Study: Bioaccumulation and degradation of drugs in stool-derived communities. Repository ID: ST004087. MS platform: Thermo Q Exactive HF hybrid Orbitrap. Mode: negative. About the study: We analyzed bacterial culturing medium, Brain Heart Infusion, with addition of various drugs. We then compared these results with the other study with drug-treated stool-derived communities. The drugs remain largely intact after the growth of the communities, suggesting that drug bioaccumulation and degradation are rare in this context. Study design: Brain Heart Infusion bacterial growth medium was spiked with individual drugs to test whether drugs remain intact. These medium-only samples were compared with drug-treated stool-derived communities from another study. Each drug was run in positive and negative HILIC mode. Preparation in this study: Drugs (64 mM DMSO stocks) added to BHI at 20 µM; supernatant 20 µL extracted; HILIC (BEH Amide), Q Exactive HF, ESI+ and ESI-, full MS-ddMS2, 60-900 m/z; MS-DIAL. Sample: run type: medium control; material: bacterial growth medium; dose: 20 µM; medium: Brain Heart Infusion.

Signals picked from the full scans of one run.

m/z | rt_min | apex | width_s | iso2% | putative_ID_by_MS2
397.183 | 2.65 | 1.6e6 | 2 | - |
174.077 | 2.66 | 2.7e7 | 2 | - | C7H12NO4-
258.146 | 2.66 | 8.2e6 | 3 | - |
383.059 | 2.66 | 2.7e6 | 3 | - |
293.049 | 2.66 | 1.9e6 | 3 | - |
237.088 | 2.66 | 1.9e6 | 3 | - |
191.027 | 2.66 | 1.8e6 | 5 | - |
179.056 | 2.67 | 3.0e8 | 2 | 1 |
359.120 | 2.67 | 3.7e7 | 2 | 3 |
111.008 | 2.67 | 1.1e7 | 5 | - |
203.103 | 2.67 | 9.8e6 | 2 | - |
231.932 | 2.67 | 3.8e6 | 7 | - |
130.087 | 2.67 | 3.3e6 | 9 | - |
274.141 | 2.67 | 2.4e6 | 5 | - | C11H20N3O5-
161.045 | 2.67 | 2.4e6 | 3 | - |
425.178 | 2.67 | 2.3e6 | 2 | - |
230.114 | 2.68 | 3.7e6 | 2 | - | C9H16N3O4-
213.007 | 2.68 | 3.6e6 | 2 | - | C5H9O7S-
277.086 | 2.68 | 3.2e6 | 2 | - |
165.040 | 2.68 | 1.9e7 | 2 | 1 | C5H9O6-
342.167 | 2.68 | 9.4e6 | 2 | - | C15H24N3O6-
290.088 | 2.68 | 6.5e6 | 9 | - | C11H16NO8-
88.039 | 2.68 | 5.1e6 | 3 | - |
318.167 | 2.68 | 2.6e6 | 2 | - | C13H24N3O6-
345.104 | 2.68 | 1.6e6 | 2 | - |
244.130 | 2.69 | 1.6e7 | 3 | - | C10H18N3O4-
316.151 | 2.69 | 5.0e6 | 3 | - | C13H22N3O6-
242.078 | 2.69 | 4.7e6 | 2 | - |
301.152 | 2.69 | 4.6e6 | 2 | - | C12H21N4O5-
304.151 | 2.69 | 3.5e6 | 3 | - |
386.121 | 2.69 | 3.1e6 | 2 | - | C15H20N3O9-
112.985 | 2.70 | 7.1e6 | 3 | - |
267.146 | 2.70 | 4.0e6 | 3 | - |
91.003 | 2.70 | 4.0e6 | 11 | - |
215.103 | 2.70 | 3.2e6 | 2 | - |
288.157 | 2.70 | 2.1e6 | 3 | - |
339.033 | 2.70 | 1.7e6 | 3 | - |
118.050 | 2.71 | 1.2e8 | 2 | 1 |
245.114 | 2.71 | 3.6e7 | 2 | 1 | C10H17N2O5-
111.008 | 2.71 | 8.1e6 | 4 | - |
191.068 | 2.71 | 3.7e6 | 2 | - |
304.034 | 2.71 | 2.9e6 | 2 | - |
74.024 | 2.71 | 2.7e6 | 2 | - |
484.241 | 2.71 | 1.6e6 | 2 | - |
138.970 | 2.72 | 9.6e6 | 2 | - |
442.231 | 2.72 | 4.9e6 | 3 | 4 |
346.162 | 2.72 | 3.1e6 | 6 | - | C14H24N3O7-
302.136 | 2.72 | 2.6e6 | 4 | - |
232.046 | 2.72 | 2.4e6 | 2 | - |
94.980 | 2.72 | 1.6e6 | 2 | - |
231.098 | 2.72 | 2.5e7 | 3 | 1 | C9H15N2O5-
159.077 | 2.72 | 7.1e6 | 2 | - |
203.103 | 2.73 | 1.1e7 | 3 | - |
344.040 | 2.73 | 4.5e6 | 3 | - |
388.173 | 2.74 | 2.9e6 | 3 | - | C16H26N3O8-
374.157 | 2.74 | 1.7e6 | 5 | - |
364.199 | 2.75 | 1.4e7 | 3 | 2 | C17H26N5O4-
260.125 | 2.75 | 9.8e6 | 2 | 1 |
558.278 | 2.75 | 2.9e6 | 2 | 7 |
580.310 | 2.75 | 2.3e6 | 2 | - |
228.099 | 2.76 | 5.5e6 | 3 | - | C9H14N3O4-
655.259 | 2.76 | 3.0e6 | 2 | 7 |
243.099 | 2.76 | 2.8e6 | 3 | - | C10H15N2O5-
387.115 | 2.77 | 2.2e6 | 2 | - |
332.147 | 2.77 | 4.6e6 | 5 | - | C13H22N3O7-
463.151 | 2.77 | 3.2e6 | 2 | - |
210.991 | 2.77 | 1.7e6 | 2 | - |
164.038 | 2.78 | 1.1e7 | 2 | - | Methionine sulfoxide, C5H11NO3S [M-H]-
345.178 | 2.78 | 5.4e6 | 3 | 2 |
265.094 | 2.78 | 5.0e6 | 2 | - |
191.066 | 2.78 | 2.0e6 | 4 | - |
346.056 | 2.79 | 3.9e6 | 2 | - | 3'-AMP, C10H14N5O7P [M-H]-
230.114 | 2.79 | 2.0e6 | 2 | - |
302.101 | 2.80 | 1.7e7 | 2 | 2 | C9H21NO8P-
145.061 | 2.80 | 1.5e7 | 2 | 1 | C5H9N2O3-
361.138 | 2.80 | 2.5e6 | 2 | - |
242.080 | 2.80 | 2.3e6 | 2 | - | C7H17NO6P-
245.043 | 2.80 | 2.2e6 | 2 | - |
201.088 | 2.80 | 1.7e6 | 2 | - |
242.115 | 2.80 | 4.5e6 | 2 | - |
475.205 | 2.80 | 1.8e6 | 2 | - |
189.088 | 2.81 | 8.6e6 | 2 | - |
256.130 | 2.81 | 4.0e6 | 2 | - |
267.146 | 2.81 | 4.0e6 | 3 | - |
191.069 | 2.81 | 2.7e6 | 3 | - |
105.038 | 2.81 | 2.4e6 | 2 | - |
107.053 | 2.81 | 1.8e6 | 2 | - |
146.045 | 2.82 | 2.6e8 | 1 | 1 | C5H8NO4-
131.045 | 2.82 | 4.8e7 | 1 | - |
128.035 | 2.82 | 1.4e7 | 1 | - |
323.029 | 2.82 | 7.2e6 | 2 | - |
190.072 | 2.82 | 6.2e6 | 3 | - |
258.182 | 2.82 | 6.0e6 | 5 | - | C12H24N3O3-
360.142 | 2.82 | 5.5e6 | 2 | 3 |
286.189 | 2.82 | 2.6e6 | 4 | - | C12H24N5O3-
213.007 | 2.82 | 2.3e6 | 3 | - |
196.976 | 2.82 | 2.2e6 | 2 | - |
195.051 | 2.82 | 2.0e7 | 2 | 1 | C6H12O7 [M-H]-
102.055 | 2.82 | 1.5e7 | 2 | 9 |
113.035 | 2.82 | 3.8e6 | 2 | - |
190.971 | 2.82 | 3.3e6 | 5 | - |
149.064 | 2.82 | 1.9e6 | 2 | - |
114.019 | 2.82 | 1.9e6 | 2 | - |
245.971 | 2.82 | 1.6e6 | 2 | - |
227.115 | 2.83 | 4.1e6 | 2 | - | C9H15N4O3-
191.065 | 2.83 | 2.4e6 | 3 | - |
618.263 | 2.83 | 1.8e6 | 2 | - |
288.120 | 2.83 | 1.7e6 | 4 | - |
217.083 | 2.84 | 1.6e7 | 2 | 1 | C8H13N2O5-
219.098 | 2.84 | 7.3e6 | 2 | - |
239.077 | 2.84 | 1.7e6 | 2 | - |
214.048 | 2.84 | 1.8e7 | 2 | 2 | C5H13NO6P-
104.035 | 2.84 | 6.8e6 | 3 | - | C3H6NO3-
395.205 | 2.84 | 2.2e6 | 4 | - |
228.099 | 2.84 | 1.6e6 | 3 | - |
318.131 | 2.84 | 1.5e6 | 3 | - |
550.216 | 2.85 | 2.1e6 | 3 | - |
168.981 | 2.86 | 1.4e7 | 2 | 4 |
225.061 | 2.86 | 1.1e7 | 2 | - |
359.157 | 2.86 | 8.6e6 | 2 | - | C14H23N4O7-
91.003 | 2.86 | 3.4e6 | 4 | - |
488.162 | 2.86 | 2.4e6 | 2 | - |
556.165 | 2.86 | 1.9e6 | 2 | - |
175.072 | 2.87 | 6.3e6 | 3 | - | C6H11N2O4-
203.067 | 2.87 | 5.5e6 | 3 | - | C7H11N2O5-
104.034 | 2.87 | 3.3e6 | 3 | - | C3H6NO3-
243.018 | 2.87 | 2.6e6 | 3 | - | C6H11O8S-
461.189 | 2.87 | 2.5e6 | 3 | - |
210.991 | 2.87 | 1.6e6 | 2 | - |
387.115 | 2.87 | 4.6e7 | 3 | 3 |
247.094 | 2.87 | 6.8e6 | 2 | 1 |
455.102 | 2.87 | 2.7e6 | 3 | - |
517.189 | 2.87 | 2.7e6 | 2 | - |
404.105 | 2.87 | 1.7e6 | 2 | - |
341.109 | 2.87 | 1.5e6 | 3 | - |
216.099 | 2.88 | 2.4e6 | 2 | - | Alanyl-l-glutamine, C8H15N3O4 [M-H]-
524.248 | 2.88 | 1.6e6 | 3 | - |
233.078 | 2.89 | 4.4e6 | 2 | - | C8H13N2O6-
444.229 | 2.89 | 2.0e6 | 2 | - |
205.083 | 2.89 | 5.8e6 | 2 | - |
474.147 | 2.89 | 4.4e6 | 2 | - |
244.167 | 2.89 | 3.7e6 | 3 | - |
176.056 | 2.89 | 2.8e6 | 2 | - | C6H10NO5-
272.173 | 2.89 | 1.8e6 | 2 | - |
346.126 | 2.89 | 1.7e6 | 2 | - |
96.969 | 2.90 | 4.1e7 | 1 | - |
78.958 | 2.90 | 3.5e6 | 2 | - |
439.086 | 2.90 | 3.1e6 | 2 | - |
317.147 | 2.90 | 2.2e6 | 2 | - |
132.029 | 2.91 | 9.1e7 | 2 | 1 | C4H6NO4-
88.040 | 2.91 | 4.0e6 | 2 | - |
230.007 | 2.91 | 3.5e6 | 2 | - |
241.002 | 2.91 | 3.2e6 | 2 | - | C6H9O8S-
275.089 | 2.91 | 1.8e6 | 2 | - | C10H15N2O7-
78.958 | 2.91 | 1.4e7 | 2 | - |
96.969 | 2.92 | 1.5e8 | 2 | 1 |
194.946 | 2.92 | 7.8e7 | 2 | - |
176.935 | 2.92 | 2.6e7 | 2 | - |
292.924 | 2.92 | 2.0e7 | 2 | - |
196.894 | 2.92 | 3.1e6 | 3 | - |
390.901 | 2.92 | 2.1e6 | 2 | - |
142.974 | 2.92 | 1.8e6 | 2 | - |
91.003 | 2.93 | 3.4e6 | 3 | - |
207.992 | 2.94 | 3.3e6 | 2 | - | C5H6NO6S-
252.039 | 2.94 | 2.5e6 | 2 | - |
474.184 | 2.94 | 2.4e6 | 2 | - |
362.051 | 2.94 | 2.2e6 | 3 | - |
219.062 | 2.95 | 1.1e7 | 2 | - |
271.082 | 2.95 | 4.5e6 | 2 | - |
173.104 | 2.96 | 1.0e8 | 2 | - | C6H13N4O2-
154.062 | 2.96 | 7.1e7 | 2 | - |
131.082 | 2.96 | 8.2e6 | 2 | - |
191.067 | 2.96 | 7.9e6 | 2 | - |
232.094 | 2.96 | 3.9e6 | 2 | - | C8H14N3O5-
347.216 | 2.96 | 3.2e6 | 2 | - | C12H27N8O4-
469.278 | 2.96 | 1.7e6 | 2 | - |
309.132 | 2.96 | 1.6e6 | 2 | - |
145.098 | 2.96 | 4.5e7 | 2 | - |
112.985 | 2.96 | 6.1e6 | 5 | - |
255.110 | 2.96 | 5.5e6 | 2 | - |
334.126 | 2.96 | 3.2e6 | 2 | 7 |
384.226 | 2.96 | 2.4e6 | 2 | - |
333.142 | 2.96 | 1.9e6 | 2 | - |
331.199 | 2.96 | 1.9e6 | 2 | - |
225.099 | 2.97 | 8.3e6 | 2 | - | C9H13N4O3-
261.073 | 2.97 | 4.7e6 | 3 | - | C9H13N2O7-
218.078 | 2.97 | 2.5e6 | 2 | 9 | C7H12N3O5-
216.135 | 2.98 | 8.2e6 | 2 | - | C9H18N3O3-
488.200 | 2.98 | 3.6e6 | 3 | - |
575.232 | 2.98 | 1.5e6 | 2 | - |
283.105 | 2.98 | 1.5e6 | 2 | - | C11H15N4O5-
319.126 | 2.99 | 3.7e6 | 3 | - | C11H19N4O7-
389.132 | 2.99 | 2.3e6 | 2 | - |
258.039 | 2.99 | 2.1e6 | 2 | - |
247.057 | 2.99 | 1.7e6 | 2 | - | C8H11N2O7-
241.094 | 3.00 | 2.1e6 | 4 | - |
246.146 | 3.00 | 2.7e6 | 3 | - |
375.116 | 3.02 | 3.6e6 | 2 | - |
274.141 | 3.02 | 2.1e6 | 3 | - | C11H20N3O5-
202.119 | 3.02 | 1.8e6 | 3 | - |
